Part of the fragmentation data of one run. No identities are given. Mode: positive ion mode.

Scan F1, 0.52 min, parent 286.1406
Mass | rel. int.
79.0497 | 30
99.0434 | 31
116.0559 | 36
126.0558 | 30
127.0863 | 668
137.0462 | 30
154.0836 | 197
154.1197 | 40
155.0816 | 1000
156.0816 | 87
171.1480 | 49
192.0657 | 35
203.9411 | 39
229.1178 | 137
230.1214 | 31
237.9440 | 54
246.0844 | 32
283.9149 | 34

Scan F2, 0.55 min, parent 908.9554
Mass | rel. int.
132.0998 | 187
204.0620 | 112
313.9322 | 120
386.9910 | 373
422.8065 | 169
438.8490 | 137
441.8027 | 112
514.8639 | 183
531.8940 | 378
540.8893 | 129
541.8813 | 335
558.8836 | 446
559.8898 | 251
686.8026 | 302
687.8050 | 103
777.8615 | 1000
778.8801 | 197
908.9612 | 273

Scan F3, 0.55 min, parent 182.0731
Mass | rel. int.
91.0530 | 34
95.0487 | 19
97.9677 | 28
119.0484 | 154
120.0515 | 13
123.0440 | 349
124.0471 | 12
136.0754 | 1000
137.0783 | 40
147.0428 | 103
159.9685 | 14
165.0543 | 813
166.0565 | 37

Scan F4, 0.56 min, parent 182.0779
Mass | rel. int.
91.0524 | 42
119.0487 | 156
123.0439 | 258
136.0752 | 1000
137.0790 | 49
141.9583 | 11
147.0437 | 97
165.0543 | 695
166.0550 | 33
182.0813 | 502

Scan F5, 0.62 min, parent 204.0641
Mass | rel. int.
115.0042 | 727
117.0444 | 546
119.0454 | 454
126.0545 | 614
135.9635 | 682
138.0531 | 1000
144.0685 | 432
147.1235 | 546
158.0160 | 477
158.1171 | 614
158.9883 | 591
186.0740 | 546
187.0674 | 568

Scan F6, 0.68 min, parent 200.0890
Mass | rel. int.
84.0431 | 81
93.8852 | 59
99.0024 | 163
102.0531 | 101
125.0046 | 205
126.0119 | 713
140.0707 | 111
140.9986 | 55
155.0794 | 150
156.0197 | 81
158.9584 | 88
176.9768 | 124
183.0114 | 72
183.0793 | 199
189.0255 | 65
200.0902 | 1000

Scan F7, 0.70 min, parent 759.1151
Mass | rel. int.
121.0637 | 237
121.0871 | 36
138.0922 | 238
176.0622 | 38
225.9256 | 30
263.9289 | 42
317.9996 | 35
393.9775 | 52
413.9775 | 42
414.9861 | 30
435.9736 | 30
527.9911 | 34
540.0037 | 84
607.1376 | 30
622.0297 | 1000
623.0272 | 76
702.9355 | 43
739.9722 | 38

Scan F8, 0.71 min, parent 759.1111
Mass | rel. int.
121.0651 | 170
122.0675 | 35
138.0907 | 350
139.0901 | 43
251.0281 | 46
329.9513 | 46
395.9656 | 52
447.9122 | 32
455.9809 | 71
475.9828 | 39
477.9922 | 75
539.9996 | 32
540.7535 | 40
563.4600 | 38
567.9202 | 33
583.0646 | 30
622.0302 | 1000
623.0256 | 133

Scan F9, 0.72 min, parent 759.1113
Mass | rel. int.
121.0439 | 52
121.0632 | 292
122.0679 | 66
138.0912 | 489
139.0965 | 33
159.1084 | 38
206.9711 | 33
229.9188 | 58
254.9322 | 38
264.1504 | 36
287.9551 | 33
351.9633 | 60
442.0576 | 36
540.0043 | 60
558.0084 | 66
622.0288 | 1000
623.0371 | 204
624.0284 | 41

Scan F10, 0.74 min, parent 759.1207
Mass | rel. int.
121.0638 | 435
138.0895 | 448
140.0693 | 81
229.9539 | 60
265.9426 | 62
284.0222 | 48
331.9566 | 62
373.0984 | 55
392.0339 | 50
393.9868 | 53
457.0025 | 65
531.1175 | 50
540.0157 | 98
558.0096 | 117
621.9724 | 150
622.0256 | 1000
623.0299 | 155
692.6083 | 57

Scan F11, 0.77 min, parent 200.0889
Mass | rel. int.
84.0449 | 84
126.0163 | 92
144.0243 | 84
156.0774 | 69
158.9642 | 48
176.9706 | 61
182.1680 | 66
185.0226 | 41
200.0885 | 1000

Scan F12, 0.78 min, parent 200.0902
Mass | rel. int.
84.9583 | 82
114.1008 | 50
124.9681 | 189
128.0689 | 97
134.9448 | 101
138.0603 | 66
150.0904 | 72
154.9978 | 72
155.0797 | 85
156.0221 | 82
160.9013 | 145
176.9426 | 82
182.0878 | 79
200.0881 | 1000

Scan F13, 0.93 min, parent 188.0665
Mass | rel. int.
86.0954 | 1000
88.0370 | 66
110.0176 | 70
113.9657 | 54
119.9541 | 84
123.0578 | 155
125.9899 | 66
126.0302 | 300
128.9529 | 66
130.0834 | 77
134.9640 | 61
141.9606 | 70
142.1237 | 131
144.0409 | 159
158.1091 | 115
159.9664 | 44
168.9542 | 47
188.0681 | 993

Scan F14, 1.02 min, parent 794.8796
Mass | rel. int.
159.0884 | 106
171.0727 | 103
313.9352 | 233
386.9983 | 178
465.0671 | 103
465.5378 | 103
519.9809 | 103
520.3227 | 113
531.9044 | 192
540.8830 | 164
558.8827 | 1000
559.8917 | 175
640.2249 | 127
647.4402 | 116
686.8039 | 113
732.3456 | 113
751.8668 | 103
777.8627 | 753

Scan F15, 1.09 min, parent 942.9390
Mass | rel. int.
120.0808 | 182
166.0895 | 698
259.0665 | 134
285.9335 | 213
386.9768 | 230
404.9960 | 271
427.8572 | 107
485.8340 | 120
496.8525 | 113
531.8995 | 254
541.8710 | 196
558.8856 | 615
559.8932 | 141
680.3507 | 137
686.7981 | 412
777.8594 | 1000
778.8621 | 244
795.8851 | 144

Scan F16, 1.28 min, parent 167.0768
Mass | rel. int.
103.0534 | 32
107.0475 | 14
120.0803 | 1000
121.0836 | 135
131.0491 | 31
149.0597 | 32

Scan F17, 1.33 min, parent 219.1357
Mass | rel. int.
86.0961 | 232
116.0507 | 55
119.0896 | 57
128.1055 | 52
129.9759 | 88
131.0024 | 64
132.1003 | 680
138.9482 | 66
147.0799 | 71
173.1275 | 407
173.9854 | 59
177.9548 | 55
183.1514 | 52
190.9963 | 55
194.9802 | 55
200.0944 | 66
201.1234 | 88
219.1328 | 1000

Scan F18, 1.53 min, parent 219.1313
Mass | rel. int.
84.0791 | 28
86.0965 | 313
132.1019 | 546
133.1059 | 81
145.0191 | 37
147.0247 | 45
151.0662 | 37
156.0770 | 33
158.9923 | 35
172.0952 | 43
173.1302 | 353
194.9807 | 61
200.9291 | 44
201.0424 | 37
201.0876 | 52
201.1240 | 69
215.9953 | 45
219.1328 | 1000

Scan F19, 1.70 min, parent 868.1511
Mass | rel. int.
132.0660 | 168
132.1047 | 56
166.0881 | 52
201.1210 | 65
202.1220 | 52
212.0919 | 54
244.0784 | 116
245.1486 | 95
247.1293 | 459
265.9609 | 88
363.0424 | 82
540.0074 | 62
622.0264 | 1000
623.0342 | 356
627.0569 | 69
666.1136 | 73
725.8889 | 69
763.1314 | 56

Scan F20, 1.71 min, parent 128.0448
Mass | rel. int.
78.9971 | 49
84.9583 | 131
86.9552 | 47
99.0817 | 52
102.9707 | 40
111.0439 | 42
128.0449 | 1000

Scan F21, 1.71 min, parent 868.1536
Mass | rel. int.
132.0999 | 80
166.0876 | 58
185.1009 | 60
201.1218 | 72
229.1208 | 52
244.0808 | 60
245.1475 | 156
247.1257 | 174
247.1919 | 48
289.9435 | 56
426.4545 | 52
471.0010 | 60
475.9894 | 70
576.0730 | 56
621.9139 | 52
622.0279 | 1000
623.0284 | 166
662.0142 | 58

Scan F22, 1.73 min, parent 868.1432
Mass | rel. int.
86.0942 | 44
132.0652 | 59
136.0619 | 64
229.1122 | 73
244.0828 | 113
245.1491 | 46
247.1288 | 300
265.9471 | 64
267.9408 | 51
268.1212 | 59
269.1104 | 59
307.0263 | 46
351.9582 | 52
509.1497 | 61
522.9092 | 56
540.0101 | 66
622.0283 | 1000
623.0265 | 140

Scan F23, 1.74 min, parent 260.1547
Mass | rel. int.
84.0441 | 57
86.0955 | 49
102.0548 | 40
126.0209 | 22
129.0707 | 18
132.1009 | 176
148.1124 | 22
185.1381 | 26
197.1280 | 440
215.1401 | 34
217.7513 | 20
221.2157 | 25
225.1220 | 51
232.1488 | 20
242.1457 | 81
243.1338 | 1000
243.2061 | 20
244.1431 | 61

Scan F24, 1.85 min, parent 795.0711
Mass | rel. int.
170.0860 | 85
171.0968 | 85
174.0494 | 155
175.0578 | 46
177.0035 | 80
330.9555 | 72
361.9707 | 63
433.0228 | 48
458.1436 | 68
477.9912 | 60
558.0340 | 51
582.0152 | 43
584.4387 | 51
644.0062 | 1000
645.0143 | 290
696.1700 | 48
705.9823 | 51
706.9962 | 46

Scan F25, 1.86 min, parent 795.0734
Mass | rel. int.
171.1000 | 123
174.0491 | 68
175.0377 | 44
176.0939 | 60
192.9555 | 64
222.1091 | 44
322.8104 | 54
349.0020 | 50
464.9128 | 44
480.4805 | 68
506.4143 | 44
591.6404 | 46
600.4627 | 50
611.0027 | 52
644.0145 | 1000
645.0037 | 147
705.9796 | 105
747.9624 | 50

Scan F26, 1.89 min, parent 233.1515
Mass | rel. int.
84.0495 | 46
128.9927 | 34
132.0999 | 241
134.9859 | 34
146.9731 | 59
150.9251 | 49
169.1327 | 88
175.0548 | 36
180.1025 | 41
187.0519 | 56
187.1464 | 193
188.1403 | 49
193.9910 | 49
197.1259 | 75
208.0271 | 36
216.1434 | 49
217.9411 | 39
233.1511 | 1000

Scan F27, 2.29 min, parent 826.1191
Mass | rel. int.
146.0591 | 33
152.0512 | 20
170.0609 | 16
188.0714 | 186
189.0745 | 30
205.0969 | 273
206.0987 | 40
289.9405 | 24
331.9521 | 28
393.9713 | 31
413.9732 | 17
475.9893 | 20
477.9846 | 27
540.0087 | 36
541.0022 | 19
622.0287 | 1000
623.0308 | 147
624.0273 | 19

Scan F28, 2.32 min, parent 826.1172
Mass | rel. int.
132.0782 | 13
146.0614 | 31
147.0623 | 14
188.0712 | 222
189.0727 | 39
205.0966 | 230
206.1008 | 27
331.9475 | 15
393.9701 | 26
413.9800 | 13
415.9762 | 15
455.9904 | 28
477.9860 | 22
540.0074 | 54
558.0189 | 27
622.0288 | 1000
623.0378 | 97
624.0321 | 40

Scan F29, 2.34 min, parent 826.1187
Mass | rel. int.
132.0780 | 18
146.0590 | 58
159.0914 | 25
188.0698 | 251
189.0768 | 20
205.0971 | 258
206.1028 | 34
245.9339 | 14
393.9660 | 21
413.9717 | 18
455.9876 | 36
475.9950 | 28
477.9891 | 20
540.0064 | 67
558.0190 | 19
622.0291 | 1000
623.0311 | 179
624.0265 | 21

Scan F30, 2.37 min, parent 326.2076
Mass | rel. int.
86.0954 | 92
87.0995 | 28
98.0591 | 24
116.0723 | 108
165.1458 | 17
183.1051 | 18
183.1469 | 103
184.1532 | 24
211.1424 | 477
212.1473 | 44
213.1236 | 1000
214.0446 | 19
214.1263 | 56
264.1037 | 24
283.0403 | 18
291.0448 | 18
315.1819 | 20
326.2075 | 500

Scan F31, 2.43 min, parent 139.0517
Mass | rel. int.
100.9894 | 34
102.9500 | 51
110.0776 | 57
125.0179 | 70
125.9925 | 70
126.0450 | 111
126.9699 | 206
139.0522 | 1000

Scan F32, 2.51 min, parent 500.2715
Mass | rel. int.
129.0998 | 287
132.0991 | 116
148.0483 | 109
185.0548 | 109
223.1012 | 139
239.0639 | 129
240.1326 | 172
256.1255 | 158
261.0631 | 119
286.1340 | 182
294.1443 | 244
339.1567 | 129
347.1227 | 109
351.1578 | 119
369.1790 | 297
498.2336 | 129
498.7459 | 112
500.2681 | 1000

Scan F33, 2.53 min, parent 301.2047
Mass | rel. int.
89.0591 | 253
133.0857 | 299
134.0872 | 18
177.1124 | 147
178.1165 | 19
195.1206 | 27
221.1377 | 13
239.1481 | 23
283.1745 | 1000
284.1789 | 143
285.1759 | 34

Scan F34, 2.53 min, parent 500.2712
Mass | rel. int.
84.0780 | 53
126.0529 | 57
129.1003 | 132
132.1020 | 62
197.1274 | 78
217.0954 | 121
217.1623 | 61
243.1375 | 72
244.0992 | 53
250.0125 | 53
295.1863 | 54
300.1315 | 54
335.1821 | 64
351.1651 | 111
357.1568 | 104
366.0089 | 54
369.1826 | 99
500.2713 | 1000

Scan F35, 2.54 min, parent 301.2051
Mass | rel. int.
89.0592 | 267
90.0626 | 12
133.0857 | 288
134.0876 | 13
151.0963 | 10
161.0658 | 12
177.1116 | 137
178.1161 | 15
195.1233 | 26
221.1403 | 17
239.1477 | 29
283.1749 | 1000
284.1782 | 134
285.1799 | 31

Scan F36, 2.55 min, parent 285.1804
Mass | rel. int.
87.0405 | 45
89.0590 | 1000
90.0632 | 134
97.0972 | 23
116.0699 | 28
133.0855 | 646
134.0889 | 224
135.0926 | 60
171.1453 | 23
177.1120 | 225
178.1146 | 171
179.1165 | 32
196.1189 | 25
224.1318 | 27
240.1497 | 50
269.1456 | 28
283.1755 | 421
285.1837 | 137

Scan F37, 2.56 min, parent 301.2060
Mass | rel. int.
89.0592 | 260
133.0859 | 281
134.0873 | 10
177.1108 | 131
195.1221 | 42
221.1362 | 15
239.1486 | 29
283.1745 | 1000
284.1795 | 121
285.1791 | 17

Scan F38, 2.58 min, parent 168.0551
Mass | rel. int.
84.9609 | 117
102.9701 | 60
109.0648 | 41
125.9857 | 74
126.0427 | 159
135.0378 | 57
135.0762 | 39
139.0481 | 71
140.9456 | 37
148.0552 | 161
150.0525 | 51
151.0123 | 71
151.0986 | 218
162.0067 | 46
168.0559 | 1000

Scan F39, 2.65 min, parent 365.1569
Mass | rel. int.
116.0689 | 38
130.0478 | 42
132.0764 | 25
148.0646 | 24
169.0163 | 24
178.0612 | 24
183.0797 | 24
226.1280 | 23
290.1468 | 32
297.1788 | 26
299.0933 | 49
301.1834 | 30
305.1536 | 28
317.0028 | 24
317.1067 | 68
319.1252 | 29
363.1622 | 262
365.1575 | 1000

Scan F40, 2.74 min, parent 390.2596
Mass | rel. int.
87.0425 | 11
89.0593 | 405
90.0637 | 15
107.0700 | 10
133.0856 | 405
134.0888 | 27
177.1119 | 187
178.1162 | 20
221.1383 | 43
239.1512 | 11
265.1637 | 14
283.1743 | 23
327.2038 | 30
371.1676 | 13
371.2278 | 1000
372.2315 | 235
373.2333 | 48
388.2537 | 144

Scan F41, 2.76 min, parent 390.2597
Mass | rel. int.
89.0590 | 346
90.0625 | 24
133.0856 | 401
134.0888 | 33
177.1114 | 200
178.1137 | 19
205.0921 | 11
221.1380 | 56
239.1473 | 11
265.1641 | 21
283.1747 | 29
327.2004 | 30
371.2277 | 1000
372.2306 | 231
373.2324 | 43
388.2540 | 168

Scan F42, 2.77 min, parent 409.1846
Mass | rel. int.
323.1973 | 18
349.1834 | 109
350.1862 | 20
371.2196 | 16
389.2257 | 13
407.1891 | 1000
409.1868 | 176

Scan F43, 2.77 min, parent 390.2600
Mass | rel. int.
87.0425 | 10
89.0590 | 328
90.0635 | 26
133.0855 | 402
134.0898 | 32
177.1124 | 212
178.1174 | 26
221.1387 | 53
239.1494 | 10
265.1655 | 25
283.1754 | 26
327.1998 | 37
371.2278 | 1000
372.2310 | 255
373.2336 | 41
388.2538 | 158

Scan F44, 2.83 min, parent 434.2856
Mass | rel. int.
87.0440 | 21
89.0593 | 395
133.0858 | 423
134.0889 | 24
177.1124 | 200
178.1151 | 16
221.1382 | 74
265.1649 | 35
283.1738 | 13
309.1891 | 17
327.1990 | 23
371.2280 | 42
415.2540 | 1000
416.2585 | 196
417.2574 | 50
432.2810 | 322
434.2855 | 19

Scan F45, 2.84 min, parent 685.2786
Mass | rel. int.
89.0591 | 139
90.0628 | 18
133.0857 | 172
134.0881 | 24
156.0112 | 78
177.1132 | 72
178.1145 | 16
221.1411 | 20
265.1645 | 34
271.0311 | 103
272.0351 | 11
309.1924 | 16
327.1998 | 14
415.2533 | 1000
416.2564 | 203
417.2634 | 41

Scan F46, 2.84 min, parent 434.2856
Mass | rel. int.
87.0443 | 13
89.0594 | 383
90.0630 | 20
133.0856 | 419
134.0896 | 32
177.1120 | 194
178.1157 | 26
221.1379 | 59
265.1642 | 37
283.1739 | 13
309.1940 | 14
327.2034 | 28
371.2260 | 30
415.2534 | 1000
416.2567 | 214
417.2598 | 50
432.2806 | 346
434.2878 | 25

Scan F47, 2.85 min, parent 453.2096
Mass | rel. int.
156.0126 | 17
290.0278 | 11
301.1255 | 12
343.9839 | 10
393.1519 | 10
393.2116 | 109
394.2070 | 41
451.2155 | 1000
451.3509 | 12
453.2099 | 816

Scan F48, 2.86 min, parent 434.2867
Mass | rel. int.
89.0593 | 311
131.0701 | 11
133.0854 | 355
134.0897 | 20
175.0950 | 11
177.1122 | 201
178.1145 | 14
221.1372 | 60
265.1636 | 22
283.1745 | 13
309.1899 | 20
327.2008 | 28
371.2265 | 33
415.2535 | 1000
416.2573 | 222
417.2595 | 40
432.2810 | 293
434.2849 | 26

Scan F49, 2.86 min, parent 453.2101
Mass | rel. int.
393.2083 | 150
394.2133 | 29
451.2148 | 1000
453.2113 | 198

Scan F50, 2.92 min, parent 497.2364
Mass | rel. int.
89.0572 | 47
133.0847 | 26
135.0948 | 12
155.0717 | 17
163.0333 | 12
173.0822 | 14
177.1075 | 12
197.0087 | 15
219.0863 | 12
222.9926 | 27
259.0131 | 13
305.1634 | 21
327.1083 | 14
411.8599 | 12
477.0624 | 17
495.1982 | 22
495.2410 | 73
497.2364 | 1000

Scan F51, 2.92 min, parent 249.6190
Mass | rel. int.
89.0618 | 47
137.0139 | 50
139.0530 | 98
145.0165 | 76
148.0483 | 61
161.0672 | 189
163.0267 | 173
174.0693 | 51
183.0762 | 95
189.0425 | 178
196.0865 | 98
205.0945 | 271
207.0526 | 363
214.0758 | 42
218.0973 | 48
227.1049 | 1000
228.1095 | 41
233.0687 | 239

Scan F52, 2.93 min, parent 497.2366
Mass | rel. int.
86.0946 | 15
133.0854 | 13
213.1283 | 11
437.2382 | 110
438.2431 | 37
477.0828 | 12
479.0781 | 11
495.1555 | 13
495.2419 | 1000
495.3267 | 11
497.2349 | 514

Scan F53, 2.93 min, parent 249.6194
Mass | rel. int.
89.0573 | 83
119.0603 | 66
145.0164 | 140
161.0649 | 298
163.0280 | 185
171.0347 | 88
181.0402 | 159
182.0677 | 74
183.0751 | 149
189.0434 | 218
205.0886 | 185
207.0529 | 564
207.0914 | 62
208.0582 | 88
218.0991 | 74
225.1640 | 92
227.1052 | 1000
233.0726 | 239

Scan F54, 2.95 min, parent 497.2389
Mass | rel. int.
437.2378 | 138
438.2420 | 26
495.2416 | 1000
497.2378 | 135

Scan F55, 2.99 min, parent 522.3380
Mass | rel. int.
87.0433 | 22
89.0593 | 323
133.0856 | 347
134.0883 | 25
175.0970 | 15
177.1123 | 205
178.1170 | 20
221.1376 | 78
265.1640 | 32
309.1892 | 31
353.2182 | 22
415.2529 | 27
459.2784 | 29
503.3067 | 1000
504.3104 | 235
505.3101 | 57
520.3329 | 946
522.3391 | 56

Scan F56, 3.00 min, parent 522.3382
Mass | rel. int.
87.0438 | 24
89.0592 | 314
131.0693 | 22
133.0857 | 346
134.0892 | 20
177.1120 | 200
221.1380 | 84
265.1639 | 40
283.1747 | 17
309.1911 | 30
353.2197 | 15
415.2549 | 20
459.2794 | 25
503.3068 | 1000
504.3101 | 214
505.3120 | 55
520.3329 | 906
522.3367 | 56

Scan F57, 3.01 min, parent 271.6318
Mass | rel. int.
108.0437 | 78
145.0159 | 215
156.0061 | 92
161.0656 | 536
163.0267 | 274
171.0363 | 102
174.0710 | 135
189.0446 | 585
196.0890 | 117
205.0887 | 143
207.0535 | 481
225.0648 | 78
233.0689 | 550
249.1188 | 1000
251.0786 | 335
252.0839 | 211
259.0796 | 82
260.0032 | 80

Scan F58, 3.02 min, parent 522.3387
Mass | rel. int.
87.0441 | 31
89.0592 | 371
133.0854 | 405
134.0896 | 27
175.0971 | 16
177.1124 | 194
178.1152 | 22
221.1378 | 72
265.1637 | 54
309.1927 | 20
353.2172 | 20
415.2561 | 22
459.2799 | 25
503.3067 | 1000
504.3091 | 219
505.3116 | 51
520.3322 | 916
522.3392 | 41

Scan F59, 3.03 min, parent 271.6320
Mass | rel. int.
84.0826 | 104
145.0130 | 143
156.0129 | 134
156.0814 | 122
161.0656 | 286
163.0293 | 414
174.0732 | 122
177.0377 | 107
183.0774 | 158
189.0453 | 122
205.0913 | 113
207.0503 | 137
225.0665 | 155
233.0719 | 199
249.1155 | 1000
251.0817 | 333
252.0844 | 116
262.1651 | 110

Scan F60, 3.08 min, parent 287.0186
Mass | rel. int.
89.0597 | 23
92.0483 | 249
93.0528 | 58
105.0132 | 21
108.0442 | 306
109.0468 | 66
120.0556 | 35
121.0860 | 16
130.0191 | 28
132.0216 | 20
156.0108 | 1000
157.0137 | 337
158.0083 | 142
219.0459 | 18
219.0771 | 16
285.0206 | 227
285.1540 | 17
287.0152 | 264

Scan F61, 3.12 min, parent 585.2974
Mass | rel. int.
229.1557 | 15
525.2893 | 117
526.2880 | 20
583.2936 | 1000
585.2919 | 134

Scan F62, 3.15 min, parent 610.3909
Mass | rel. int.
87.0432 | 12
89.0592 | 192
133.0855 | 219
134.0893 | 14
177.1122 | 97
178.1135 | 10
221.1380 | 29
265.1647 | 15
309.1915 | 11
353.2177 | 11
591.3587 | 456
592.3621 | 126
593.3627 | 32
608.3860 | 1000
610.3888 | 59

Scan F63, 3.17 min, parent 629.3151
Mass | rel. int.
86.0979 | 18
93.0707 | 17
123.0813 | 22
123.1156 | 18
125.0584 | 17
151.0763 | 18
191.1446 | 16
261.1382 | 16
328.1179 | 20
395.2281 | 22
437.2530 | 35
487.1378 | 18
502.0915 | 17
569.3190 | 56
570.3160 | 25
587.2319 | 16
627.3204 | 394
629.3148 | 1000

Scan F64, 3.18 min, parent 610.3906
Mass | rel. int.
87.0436 | 22
89.0589 | 264
90.0641 | 15
131.0691 | 20
133.0857 | 280
134.0880 | 15
175.0962 | 12
177.1106 | 85
221.1376 | 26
265.1631 | 19
309.1912 | 20
327.1972 | 10
353.2193 | 11
591.3587 | 475
592.3621 | 146
593.3641 | 33
608.3845 | 1000
610.3904 | 97

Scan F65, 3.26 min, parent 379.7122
Mass | rel. int.
87.0420 | 420
89.0593 | 974
99.0433 | 270
111.0439 | 238
133.0840 | 860
144.0785 | 171
208.1036 | 308
230.1133 | 451
241.1402 | 270
243.1181 | 306
252.1255 | 894
274.1443 | 199
296.1528 | 282
347.1792 | 238
349.1826 | 466
371.1980 | 1000
371.6977 | 210
375.2119 | 179

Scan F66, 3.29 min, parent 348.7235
Mass | rel. int.
80.0538 | 78
87.0425 | 51
89.0593 | 1000
102.0681 | 123
124.0818 | 117
133.0858 | 911
144.0764 | 82
146.0890 | 61
155.0999 | 258
166.0896 | 91
177.1125 | 511
188.1029 | 104
199.1239 | 142
210.1176 | 62
221.1393 | 270
243.1497 | 103
340.2104 | 166
347.1623 | 51

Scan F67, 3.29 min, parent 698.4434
Mass | rel. int.
87.0432 | 32
89.0595 | 242
90.0616 | 13
131.0701 | 26
133.0855 | 300
134.0892 | 22
175.0978 | 12
177.1130 | 112
221.1360 | 30
265.1631 | 11
371.2264 | 10
679.4117 | 249
680.4163 | 92
681.4136 | 25
696.4372 | 1000
698.4485 | 88

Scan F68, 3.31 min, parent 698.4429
Mass | rel. int.
87.0440 | 27
89.0591 | 234
90.0626 | 12
131.0710 | 27
133.0853 | 273
134.0902 | 17
175.0945 | 14
177.1123 | 124
178.1150 | 24
221.1374 | 25
309.1915 | 23
485.2955 | 13
679.4126 | 270
680.4124 | 95
681.4219 | 31
696.4380 | 1000
698.4391 | 71

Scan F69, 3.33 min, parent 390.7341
Mass | rel. int.
87.0428 | 174
89.0592 | 1000
131.0694 | 138
133.0843 | 269
166.0919 | 107
177.1105 | 262
195.1192 | 103
199.1267 | 97
219.1238 | 125
241.1354 | 233
263.1509 | 190
296.1494 | 92
315.1715 | 110
347.1725 | 130
359.1811 | 118
371.2323 | 87
382.2159 | 279
383.2278 | 102

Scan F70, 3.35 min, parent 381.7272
Mass | rel. int.
89.0592 | 1000
133.0858 | 627
134.0875 | 69
144.0780 | 280
155.0984 | 78
166.0900 | 374
175.0971 | 59
177.1118 | 275
188.1017 | 319
199.1244 | 55
210.1135 | 154
221.1388 | 169
232.1284 | 171
254.1438 | 83
362.2239 | 110
362.7268 | 106
373.2130 | 332
373.7159 | 136

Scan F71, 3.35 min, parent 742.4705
Mass | rel. int.
87.0430 | 28
89.0593 | 259
117.0888 | 16
133.0850 | 273
175.0950 | 14
177.1126 | 118
219.1285 | 10
221.1408 | 22
265.1660 | 17
309.1932 | 15
529.3110 | 14
609.4362 | 13
679.4153 | 12
723.4383 | 193
724.4446 | 56
725.4558 | 18
740.4648 | 1000
742.4664 | 78

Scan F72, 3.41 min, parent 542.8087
Mass | rel. int.
87.0427 | 158
89.0597 | 559
133.0858 | 683
134.0898 | 91
151.0964 | 86
177.1109 | 211
243.1265 | 89
305.1602 | 212
349.1833 | 223
393.2099 | 120
523.3063 | 546
523.8062 | 291
531.8139 | 99
532.3217 | 87
534.2950 | 1000
534.7986 | 562
535.3096 | 129
535.7967 | 90

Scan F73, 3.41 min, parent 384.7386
Mass | rel. int.
80.0539 | 140
87.0426 | 73
89.0594 | 1000
90.0612 | 133
102.0667 | 158
111.0716 | 55
117.0897 | 31
124.0795 | 162
131.0704 | 36
133.0851 | 808
134.0889 | 48
146.0946 | 95
155.1006 | 267
164.1104 | 38
177.1125 | 363
199.1280 | 154
200.1325 | 44
221.1389 | 136

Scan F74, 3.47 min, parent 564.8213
Mass | rel. int.
87.0427 | 83
89.0589 | 599
133.0857 | 752
134.0884 | 89
177.1124 | 215
261.1317 | 100
287.1528 | 100
393.2099 | 99
437.2367 | 114
481.2642 | 89
534.2937 | 125
545.3170 | 369
545.8188 | 197
553.8299 | 237
554.3338 | 164
556.3094 | 1000
556.8100 | 382
557.3104 | 161

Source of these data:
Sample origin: Homo sapiens
Acquired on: maXis impact HD
Study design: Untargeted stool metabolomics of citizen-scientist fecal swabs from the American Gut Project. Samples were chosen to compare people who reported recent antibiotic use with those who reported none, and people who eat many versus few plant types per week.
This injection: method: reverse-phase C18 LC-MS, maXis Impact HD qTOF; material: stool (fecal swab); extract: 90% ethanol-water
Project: American Gut Phase 1 - Metabolomics
